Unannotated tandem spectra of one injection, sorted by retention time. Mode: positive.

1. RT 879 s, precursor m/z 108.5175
  78.933,5
  87.002,25
  89.000,6
  96.010,6
  97.011,42
  98.014,100
  98.055,6
  98.952,4
  99.948,6
  106.013,16
  107.017,5

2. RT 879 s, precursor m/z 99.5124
  75.947,2
  78.999,5
  88.004,46
  89.002,5
  92.948,3
  96.960,4
  97.010,100
  98.007,21

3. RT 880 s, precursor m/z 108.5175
  77.998,8
  80.942,4
  87.003,40
  87.048,4
  89.951,2
  95.014,20
  96.009,32
  96.135,3
  97.010,15
  97.950,3
  98.014,100
  98.039,3
  98.119,3
  100.024,4
  101.012,4
  105.014,9
  106.017,13

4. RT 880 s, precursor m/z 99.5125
  74.937,5
  77.930,2
  79.003,4
  87.004,10
  88.005,43
  89.003,6
  96.009,11
  97.010,100
  97.062,2
  98.008,22

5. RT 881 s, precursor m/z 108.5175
  78.000,4
  82.012,3
  82.996,6
  86.006,4
  87.004,100
  87.069,10
  88.006,5
  89.008,5
  95.012,4
  95.031,9
  96.010,35
  97.009,16
  97.028,4
  98.012,51
  105.020,9
  105.129,4
  106.015,15

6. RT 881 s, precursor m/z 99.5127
  78.048,4
  82.030,4
  83.000,5
  87.004,30
  88.003,28
  88.025,7
  89.003,12
  95.958,3
  95.998,4
  96.012,7
  96.090,4
  97.010,100
  97.030,17
  98.007,16

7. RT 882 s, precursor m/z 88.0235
  86.006,100

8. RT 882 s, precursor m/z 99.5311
  77.998,4
  79.017,7
  82.998,5
  87.006,54
  88.004,14
  88.023,28
  89.002,3
  90.946,7
  92.948,5
  95.981,7
  96.009,69
  97.010,100
  97.027,20
  97.121,5
  97.897,4
  98.008,19

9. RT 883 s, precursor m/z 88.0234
  77.999,100
  86.006,84

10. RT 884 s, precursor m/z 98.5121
  77.999,6
  86.010,9
  87.004,66
  87.986,2
  88.005,7
  88.032,4
  90.947,7
  95.011,5
  96.009,100
  97.009,16

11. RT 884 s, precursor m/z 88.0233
  77.999,41
  82.996,41
  86.009,100

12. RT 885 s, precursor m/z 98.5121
  77.999,6
  86.007,5
  87.004,98
  88.005,5
  88.025,9
  89.079,3
  90.004,2
  90.949,9
  95.012,4
  96.009,100
  97.009,6

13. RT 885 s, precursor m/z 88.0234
  78.000,93
  79.022,52
  85.005,29
  86.005,100
  88.025,15

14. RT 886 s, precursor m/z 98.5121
  77.999,5
  79.002,2
  86.006,4
  87.004,100
  88.005,4
  90.950,7
  96.010,84
  97.012,4

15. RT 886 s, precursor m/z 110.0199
  77.998,4
  86.008,4
  87.004,100
  88.005,3
  95.012,4
  96.009,69
  97.012,3
  98.013,6
  99.013,18
  99.947,3
  105.015,8
  106.015,2
  108.018,4
  110.021,9

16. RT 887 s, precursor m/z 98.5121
  86.006,6
  87.004,100
  90.948,5
  95.011,7
  96.010,94
  97.010,5

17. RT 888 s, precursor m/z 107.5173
  77.000,6
  86.006,100
  86.988,7
  87.005,24
  88.933,8
  90.943,5
  94.877,3
  95.011,30
  96.010,24
  99.013,9
  105.012,9

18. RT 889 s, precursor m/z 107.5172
  77.001,22
  86.006,87
  87.006,38
  87.928,6
  89.939,13
  95.012,100
  96.014,11
  97.009,8
  97.954,8
  98.016,11
  99.011,12
  104.018,9
  104.032,10

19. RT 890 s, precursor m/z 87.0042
  86.006,100
  87.005,36

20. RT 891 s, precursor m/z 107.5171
  74.946,15
  86.006,100
  87.007,17
  88.003,9
  95.012,41
  95.995,8
  96.010,38
  97.008,10
  97.954,6
  101.962,6
  104.018,10
  104.037,19

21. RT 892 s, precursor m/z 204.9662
  113.963,9
  114.965,11
  115.973,9
  128.948,34
  135.942,12
  141.955,13
  147.965,14
  156.974,11
  158.959,10
  160.019,39
  163.935,14
  169.021,11
  172.025,32
  173.028,10
  176.972,10
  180.948,13
  181.030,13
  181.928,10
  181.955,9
  183.027,9
  183.091,18
  185.061,29
  186.957,14
  192.011,14
  192.039,100
  194.951,23
  195.960,13
  198.941,16

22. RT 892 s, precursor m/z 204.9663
  84.958,23
  114.968,46
  115.974,11
  130.967,10
  139.989,12
  141.997,15
  146.958,12
  150.014,10
  154.043,12
  160.020,28
  161.034,16
  162.005,12
  162.032,11
  162.090,18
  162.950,10
  169.019,19
  170.028,10
  172.025,29
  179.935,23
  181.957,33
  181.978,11
  183.038,9
  185.064,61
  186.950,31
  189.057,14
  189.959,10
  192.039,100
  193.039,12
  197.943,14
  199.940,9
  201.068,14
  202.936,23

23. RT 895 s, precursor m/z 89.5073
  77.999,3
  87.004,100

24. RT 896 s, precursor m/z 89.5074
  86.005,5
  87.005,100

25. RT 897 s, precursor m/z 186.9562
  84.038,10
  84.959,13
  88.952,8
  92.995,13
  97.970,15
  101.939,13
  102.955,10
  105.047,12
  106.935,11
  108.955,11
  111.969,14
  116.973,11
  117.978,22
  118.941,34
  119.951,45
  119.976,17
  128.920,7
  128.947,14
  130.961,10
  131.974,7
  133.976,14
  134.954,14
  135.949,30
  136.955,43
  137.984,12
  142.018,11
  142.989,8
  146.964,20
  148.962,8
  153.963,22
  161.943,14
  163.940,78
  178.987,16
  179.958,9
  181.951,100
  184.967,8

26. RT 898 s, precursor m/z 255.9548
  105.042,11
  128.058,12
  140.064,9
  143.087,12
  145.064,7
  150.030,10
  150.914,10
  153.127,9
  159.079,8
  161.908,9
  168.930,10
  169.928,18
  178.928,13
  186.935,33
  189.057,9
  195.907,15
  200.041,9
  201.053,35
  203.932,17
  204.944,15
  205.938,9
  206.947,18
  213.923,100
  214.922,9
  215.917,10
  217.889,16
  229.040,7
  231.870,12
  231.935,25
  233.875,11
  235.863,9
  238.914,8
  242.093,8
  243.068,10
  248.904,11
  252.971,9

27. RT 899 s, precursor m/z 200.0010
  87.945,10
  89.941,36
  90.948,44
  100.934,11
  106.995,8
  107.953,19
  108.958,14
  112.980,11
  114.972,100
  115.966,12
  116.851,7
  116.980,13
  117.068,10
  117.940,18
  119.086,8
  124.936,8
  125.959,12
  128.949,47
  129.951,16
  135.946,33
  145.939,13
  146.931,7
  146.960,22
  153.953,46
  156.975,17
  158.002,17
  158.961,100
  174.977,22
  176.971,40
  177.953,12
  178.969,7
  181.952,10
  186.926,8
  187.976,8
  192.918,8
  192.996,13

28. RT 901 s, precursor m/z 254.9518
  92.966,8
  97.097,9
  105.068,10
  118.969,7
  123.036,11
  123.116,12
  125.961,8
  148.050,11
  150.912,7
  151.077,10
  161.055,10
  168.929,10
  174.032,6
  174.153,8
  179.934,13
  183.907,7
  185.925,15
  186.933,24
  188.930,9
  189.889,5
  192.951,8
  198.003,11
  201.052,10
  201.925,15
  203.937,15
  208.929,7
  213.922,100
  224.952,7
  229.032,8
  229.934,6
  231.931,44
  233.938,10
  234.937,8
  236.942,7
  249.900,7
  254.949,8

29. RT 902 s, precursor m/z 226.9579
  74.955,10
  77.042,10
  90.946,12
  91.054,33
  97.968,27
  104.957,9
  114.972,31
  118.936,9
  119.975,11
  128.059,13
  128.953,16
  138.962,9
  145.929,20
  147.045,18
  148.976,10
  158.068,13
  159.969,20
  160.975,17
  161.963,15
  163.939,80
  174.959,11
  175.055,12
  175.114,10
  181.950,58
  184.967,18
  185.062,27
  185.921,11
  186.956,100
  187.041,14
  199.923,10
  204.941,16
  204.967,68
  207.983,10
  210.940,9
  213.060,12
  214.059,11

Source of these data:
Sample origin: Citrus sinensis
Acquired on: maXis 4G
Preparation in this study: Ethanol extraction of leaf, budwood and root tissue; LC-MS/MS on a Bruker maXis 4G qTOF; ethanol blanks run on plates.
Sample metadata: extract: ethanol
Data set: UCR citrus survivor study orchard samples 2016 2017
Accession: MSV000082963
